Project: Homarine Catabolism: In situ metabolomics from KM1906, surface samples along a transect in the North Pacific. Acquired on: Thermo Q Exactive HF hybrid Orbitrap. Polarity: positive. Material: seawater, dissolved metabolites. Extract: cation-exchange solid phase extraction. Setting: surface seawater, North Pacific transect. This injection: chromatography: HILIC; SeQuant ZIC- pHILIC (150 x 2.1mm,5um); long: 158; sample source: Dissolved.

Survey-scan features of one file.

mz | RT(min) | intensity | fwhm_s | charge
288.217 | 1.78 | 3.1e4 | 16 | -
392.288 | 1.78 | 3.0e4 | 109 | -
145.134 | 1.78 | 2.9e4 | 6 | -
290.196 | 1.78 | 2.9e4 | 27 | -
142.004 | 1.78 | 2.8e4 | 22 | -
239.212 | 1.78 | 2.8e4 | 9 | -
97.065 | 1.79 | 5.6e4 | 32 | -
209.139 | 1.79 | 4.7e4 | 5 | -
300.169 | 1.79 | 4.4e4 | 8 | -
154.123 | 1.79 | 4.3e4 | 32 | -
150.092 | 1.79 | 3.8e4 | 17 | -
137.096 | 1.79 | 3.4e4 | 23 | -
379.332 | 1.79 | 3.3e4 | 7 | -
243.243 | 1.79 | 3.1e4 | 9 | -
235.081 | 1.79 | 3.0e4 | 61 | -
177.128 | 1.79 | 2.7e4 | 21 | -
402.234 | 1.79 | 2.6e4 | 8 | -
312.229 | 1.79 | 2.5e4 | 9 | -
174.149 | 1.79 | 2.2e4 | 17 | -
433.285 | 1.79 | 2.1e4 | 5 | -
167.143 | 1.79 | 2.0e4 | 18 | -
179.128 | 1.81 | 6.1e4 | 8 | -
218.139 | 1.81 | 5.8e4 | 10 | -
105.070 | 1.81 | 4.0e4 | 42 | -
227.608 | 1.81 | 3.4e4 | 12 | -
318.239 | 1.81 | 3.1e4 | 11 | -
273.181 | 1.81 | 3.0e4 | 9 | -
204.123 | 1.81 | 2.6e4 | 10 | -
360.181 | 1.81 | 2.3e4 | 107 | -
213.094 | 1.81 | 1.8e4 | 11 | -
133.084 | 1.82 | 5.1e4 | 11 | -
176.107 | 1.82 | 4.1e4 | 11 | -
177.112 | 1.82 | 3.6e4 | 11 | -
474.894 | 1.82 | 2.8e4 | 19 | -
234.918 | 1.82 | 2.7e4 | 21 | -
117.111 | 1.82 | 2.6e4 | 47 | -
180.138 | 1.82 | 2.5e4 | 5 | -
175.133 | 1.82 | 2.5e4 | 4 | -
303.191 | 1.82 | 2.4e4 | 9 | -
224.149 | 1.82 | 2.2e4 | 5 | -
